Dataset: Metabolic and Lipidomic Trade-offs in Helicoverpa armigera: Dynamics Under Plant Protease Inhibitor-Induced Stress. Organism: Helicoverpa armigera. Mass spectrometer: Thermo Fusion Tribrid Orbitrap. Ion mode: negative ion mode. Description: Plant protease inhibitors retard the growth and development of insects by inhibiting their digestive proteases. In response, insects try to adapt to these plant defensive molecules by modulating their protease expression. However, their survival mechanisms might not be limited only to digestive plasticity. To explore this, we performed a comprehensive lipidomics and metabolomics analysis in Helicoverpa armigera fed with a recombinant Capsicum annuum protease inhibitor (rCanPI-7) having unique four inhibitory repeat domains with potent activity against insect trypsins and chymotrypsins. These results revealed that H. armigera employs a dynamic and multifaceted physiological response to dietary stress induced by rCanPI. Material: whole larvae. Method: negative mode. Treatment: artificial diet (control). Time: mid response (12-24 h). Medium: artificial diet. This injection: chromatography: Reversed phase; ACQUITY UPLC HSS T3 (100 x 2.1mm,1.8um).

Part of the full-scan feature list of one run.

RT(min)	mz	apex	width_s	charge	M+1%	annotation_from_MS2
11.36	788.5930	1.2e5	14	1	33
11.41	854.5934	5.1e5	18	1	51	PC 38:4, C46H84NO8P [M+HCOO]-
11.41	790.5637	2.8e5	14	1	40
11.41	748.5303	2.2e5	13	1	52
11.41	600.5228	1.6e5	13	1	37	C35H70NO6-
11.44	716.5263	8.3e6	12	1	41
11.44	784.5135	6.9e5	11	1	44
11.44	754.5407	1.5e5	18	-	-	PE 37:3, C42H78NO8P [M-H]-
11.47	827.5690	2.5e5	20	-	-
11.50	582.5122	5.5e6	11	1	38	C35H68NO5-
11.50	724.5309	4.0e6	14	1	47	C41H75NO7P-
11.50	687.5468	2.8e6	14	1	42
11.50	624.5227	1.1e6	16	1	40	C37H70NO6-
11.50	791.5943	1.0e6	14	1	45
11.50	750.5445	6.9e5	14	1	47
11.50	761.5834	6.9e5	18	1	50
11.50	772.5974	3.7e5	14	-	-	C43H82NO10-
11.50	792.5178	3.0e5	12	1	40
11.50	572.4833	2.7e5	12	1	37
11.50	612.5225	2.0e5	14	1	40	C36H70NO6-
11.50	1183.7224	1.9e5	23	1	77
11.50	594.5120	1.7e5	14	1	36
11.50	755.5323	1.6e5	7	1	48
11.50	788.5471	1.6e5	25	1	42
11.50	783.5597	1.3e5	11	1	45
11.53	774.5860	1.9e6	18	-	-
11.53	803.5915	2.3e5	18	1	51
11.53	842.5733	1.5e5	20	-	-
11.62	742.5433	3.1e7	16	1	44
11.62	773.5835	4.2e6	18	-	-
11.62	810.5283	2.1e6	16	1	46
11.62	768.5569	1.3e6	16	1	44	PE 38:3, C43H80NO8P [M-H]-
11.65	816.5776	1.6e6	16	1	50	PC 35:2, C43H82NO8P [M+HCOO]-
11.65	841.5701	3.2e5	20	-	-	C43H83N2NaO10P-
11.65	794.5338	2.0e5	14	1	43	C42H78NNaO9P-
11.65	559.4748	1.6e5	18	1	44	C36H63O4-
11.65	712.5307	1.2e5	16	1	49	C40H76NO7P [M-H]-
11.68	814.6069	3.2e5	14	1	53
11.68	878.5161	2.7e5	16	1	55
11.68	742.5032	2.1e5	18	1	42
11.68	742.5823	1.3e5	20	1	20
11.71	884.5653	1.4e5	18	1	59	C45H84NNaO12P-
11.74	804.5762	4.8e6	9	-	-
11.74	584.5276	6.7e5	11	1	37
11.74	793.6106	1.9e5	12	1	42
11.74	689.5630	1.5e5	13	1	46
11.74	842.5932	1.4e5	16	1	38
11.77	730.5417	4.1e5	14	1	38	PE 35:1, C40H78NO8P [M-H]-
11.77	581.5278	2.8e5	12	1	35
11.80	778.5607	4.0e5	14	1	44
11.80	940.5531	1.7e5	12	1	53
11.83	804.5792	1.3e7	12	1	48
11.83	872.5653	1.0e6	12	1	50
11.83	701.5623	1.5e5	12	1	43
11.83	794.5509	1.3e5	9	1	47
11.83	738.5476	1.2e5	12	1	49
11.86	608.5278	1.9e6	12	1	38	C37H70NO5-
11.86	626.5383	1.0e6	12	1	42	C37H72NO6-
11.86	817.6097	8.1e5	16	1	48
11.86	596.5277	4.5e5	16	1	38	C36H70NO5-
11.86	1185.7377	4.3e5	14	1	69
11.86	638.5383	2.8e5	12	1	38	C38H72NO6-
11.86	911.5741	1.5e5	11	1	42
11.86	700.5309	1.5e5	12	1	48
11.89	775.6002	1.2e7	14	1	47	C42H84N2O8P-
11.89	843.5851	9.9e5	14	1	47	C43H85N2NaO10P-
11.89	756.5568	3.8e5	14	1	50	PE 37:2, C42H80NO8P [M-H]-
11.89	806.6087	1.3e5	16	-	-
11.89	765.5713	1.3e5	14	1	46
11.89	816.6231	1.1e5	12	-	-
11.92	787.5987	1.7e5	21	1	42	SM 37:2;O2, C42H83N2O6P [M+HCOO]-
11.95	726.5477	1.0e7	16	1	44	C41H78NO7P [M-H]-
11.95	794.5338	6.5e5	18	1	45	C42H78NNaO9P-
11.95	729.5538	1.8e5	7	-	-
12.01	830.5773	4.1e5	14	-	-
12.04	773.4196	1.5e5	14	1	58
12.04	727.4133	1.5e5	12	1	48
12.04	830.5480	1.4e5	23	1	50
12.04	301.1666	1.4e5	14	1	12
12.07	830.5628	2.1e5	14	1	29
12.07	598.5435	1.7e5	14	1	40
12.10	830.5955	1.9e7	23	1	48	PC 36:2, C44H84NO8P [M+HCOO]-
12.10	744.5567	4.9e6	14	1	44
12.10	728.5597	4.1e6	16	1	40
12.10	898.5809	1.7e6	29	1	54	C46H86NNaO12P-
12.10	856.6088	8.1e5	23	1	51	PC 38:3, C46H86NO8P [M+HCOO]-
12.10	628.5539	6.7e5	14	1	40	C37H74NO6-
12.10	820.5668	2.0e5	30	1	52
12.10	423.4218	1.3e5	14	1	33
12.13	752.5614	1.2e6	16	1	49
12.13	812.5448	3.8e5	20	1	50
12.13	797.5533	1.3e5	18	-	-
12.16	652.5540	1.1e6	16	1	40	C39H74NO6-
12.16	640.5539	5.8e5	14	1	43	C38H74NO6-
12.19	610.5438	9.5e6	14	1	40	C37H72NO5-
12.19	715.5780	2.2e5	16	1	43
12.19	622.5430	1.6e5	14	1	39	C38H72NO5-
12.22	770.5727	1.2e6	14	1	49	C43H82NO8P [M-H]-
12.22	778.6180	3.1e5	14	1	29
12.22	966.5684	2.8e5	32	1	54
12.22	838.5578	1.2e5	14	1	45
12.22	796.5875	9.7e4	18	1	51	C45H84NO8P [M-H]-
12.25	740.5619	5.7e5	13	1	49
12.25	600.5146	3.0e5	14	1	42
12.25	842.6367	1.4e5	13	1	60	C47H88NO11-
12.28	819.6253	9.0e5	18	1	49
12.31	818.5937	6.5e5	16	1	49
12.34	612.5573	1.5e6	14	1	36
12.34	742.5773	2.4e5	13	1	45
12.34	758.5714	1.5e5	14	1	52
12.34	887.6123	1.2e5	20	1	55
12.37	642.5691	3.0e5	16	1	43
12.43	789.6140	8.8e5	20	1	49	SM 37:1;O2, C42H85N2O6P [M+HCOO]-
12.43	609.5588	3.5e5	16	1	21
12.43	864.5358	1.1e5	16	1	43
12.46	654.5689	1.9e6	14	1	43	C39H76NO6-
12.46	624.5582	1.0e6	12	1	41	C38H74NO5-
12.46	636.5582	8.4e5	14	1	45	C39H74NO5-
12.46	666.5688	5.8e5	14	1	45	C40H76NO6-
12.46	796.5489	3.1e5	16	-	-
12.46	831.6210	2.2e5	16	1	62
12.46	698.5953	2.1e5	14	1	46	C41H80NO7-
12.46	644.5401	1.7e5	16	1	39
12.48	801.6140	8.7e5	21	1	47	SM 38:2;O2, C43H85N2O6P [M+HCOO]-
12.52	730.5769	8.5e5	12	1	42
12.52	869.6013	1.4e5	21	1	52	C45H87N2NaO10P-
12.52	757.5843	1.1e5	5	-	-
12.52	798.5642	9.7e4	14	1	50	C42H82NNaO9P-
12.54	754.5775	6.5e6	14	1	47	C43H81NO7P-
12.54	822.5642	1.1e6	14	1	47
12.54	844.6080	4.0e5	20	1	48	PC 37:2, C45H86NO8P [M+HCOO]-
12.54	890.5512	3.2e5	12	1	49
12.54	958.5386	1.4e5	12	1	52
12.57	821.6405	1.9e5	18	1	45
12.60	656.5845	9.0e5	14	1	46
12.60	626.5742	3.3e5	13	1	43	C38H76NO5-
12.60	646.5556	1.1e5	13	1	41
12.66	680.5843	7.9e5	14	1	44	C41H78NO6-
12.66	772.5871	3.9e5	16	-	-
12.69	756.5909	3.6e6	14	1	41	C43H84NO7P [M-H]-
12.69	668.5845	7.5e5	14	1	45	C40H78NO6-
12.69	824.5799	5.1e5	18	1	48
12.69	833.6353	2.3e5	20	1	52
12.69	957.7409	1.9e5	14	1	68
12.69	892.5667	1.7e5	18	1	49
12.69	712.6108	1.3e5	14	1	46	C42H82NO7-
12.72	638.5739	2.0e6	14	1	43
12.75	832.6082	5.3e6	20	1	48
12.75	806.5926	4.6e5	18	1	49
12.75	798.6032	1.6e5	14	1	51	PE 40:2, C45H86NO8P [M-H]-
12.75	628.5448	1.4e5	14	1	43
12.78	900.5953	1.0e6	20	1	49
12.78	845.6391	3.9e5	16	1	47
12.78	968.5828	3.1e5	21	1	53
12.78	816.6136	2.4e5	20	1	53	C44H86NO7P [M+HCOO]-
12.78	1036.5705	1.2e5	25	1	57
12.87	803.6296	1.9e6	20	1	52	SM 38:1;O2, C43H87N2O6P [M+HCOO]-
12.87	871.6164	3.7e5	22	1	50	C45H89N2NaO10P-
12.90	682.5999	9.6e5	13	1	45	C41H80NO6-
12.90	640.5896	7.7e5	14	1	44	C39H78NO5-
12.90	726.6263	4.7e5	13	1	48	C43H84NO7-
12.90	749.5889	4.2e5	11	1	67	C52H77O3-
12.90	670.6003	3.6e5	13	1	43	C40H80NO6-
12.90	939.6041	1.4e5	22	1	55
12.90	672.5713	1.1e5	16	1	44
12.93	664.5893	2.0e5	13	1	43	C41H78NO5-
12.93	637.5895	1.2e5	16	1	34
12.93	884.6395	1.1e5	20	1	54	PC 40:3, C48H90NO8P [M+HCOO]-
12.96	652.5893	2.5e5	13	1	42
12.99	858.6235	1.1e6	20	1	52	PC 38:2, C46H88NO8P [M+HCOO]-
12.99	933.7408	1.6e5	14	1	59
13.02	959.7561	3.1e5	14	1	62
13.02	926.6111	2.0e5	22	1	58	C48H90NNaO12P-
13.05	758.6079	3.5e5	13	1	47
13.05	782.6077	1.8e5	14	1	50
13.11	684.6155	4.6e5	14	1	46	C41H82NO6-
13.11	654.6051	1.7e5	14	1	42
13.11	806.6483	1.3e5	20	1	28
13.14	847.6549	2.7e5	16	1	51
13.14	710.6313	1.1e5	24	1	50	C43H84NO6-
13.17	666.6049	3.6e5	13	1	47	C41H80NO5-
13.23	846.6233	9.6e4	20	1	45
13.26	817.6447	1.7e5	20	1	50	SM 39:1;O2, C44H89N2O6P [M+HCOO]-
13.30	935.7562	1.2e5	13	1	62
13.33	668.6205	2.6e5	11	1	46	C41H82NO5-
13.33	961.7714	1.2e5	15	1	65
13.36	387.1144	1.1e5	103	-	-
13.39	293.1759	5.1e5	142	1	19	C17H25O4-
13.39	829.6446	1.6e5	18	1	51	SM 40:2;O2, C45H89N2O6P [M+HCOO]-
13.50	520.9101	4.3e5	70	1	10
13.50	588.8977	3.4e5	70	1	12
13.62	656.8853	1.9e5	56	1	14
13.65	510.8813	2.0e5	67	-	-
13.65	578.8689	1.8e5	65	1	9
13.65	646.8566	1.2e5	53	1	11
13.65	724.8729	1.1e5	41	1	13
13.71	831.6601	1.4e5	21	1	54
13.80	860.6387	2.5e5	24	1	52	PC 38:1, C46H90NO8P [M+HCOO]-
14.03	886.6544	1.3e5	23	-	-	PC 40:2, C48H92NO8P [M+HCOO]-
14.21	452.9228	5.7e5	73	-	-
14.21	384.9353	5.2e5	75	1	8
14.21	442.8939	2.2e5	68	1	8
14.21	374.9064	2.0e5	66	1	6
14.21	306.9191	1.9e5	68	-	-
14.24	316.9478	5.9e5	76	1	6
14.24	248.9605	3.2e5	74	-	-
14.24	238.9316	1.1e5	68	1	4
15.06	975.8055	1.2e5	12	1	63
16.21	500.8533	1.5e5	115	-	-
16.24	432.8656	1.2e5	116	1	8
16.45	502.8503	1.0e5	114	-	-
16.48	706.8131	1.1e5	99	-	-
16.51	636.8286	1.7e5	112	-	-
16.54	568.8409	1.7e5	112	-	-
16.57	570.8378	1.1e5	112	-	-
16.66	376.9040	1.1e5	136	-	-
16.84	306.9194	2.9e5	137	-	-
16.84	638.8255	1.1e5	112	-	-
16.90	374.9069	3.3e5	137	-	-
16.99	510.8820	5.3e5	128	-	-
17.02	444.8915	1.6e5	135	-	-
17.05	442.8945	4.7e5	135	-	-
17.05	704.8162	1.5e5	111	-	-
17.05	772.8037	1.2e5	109	-	-
17.10	308.9165	1.0e5	137	-	-
17.25	238.9319	1.5e5	137	-	-
17.28	512.8788	1.6e5	125	-	-
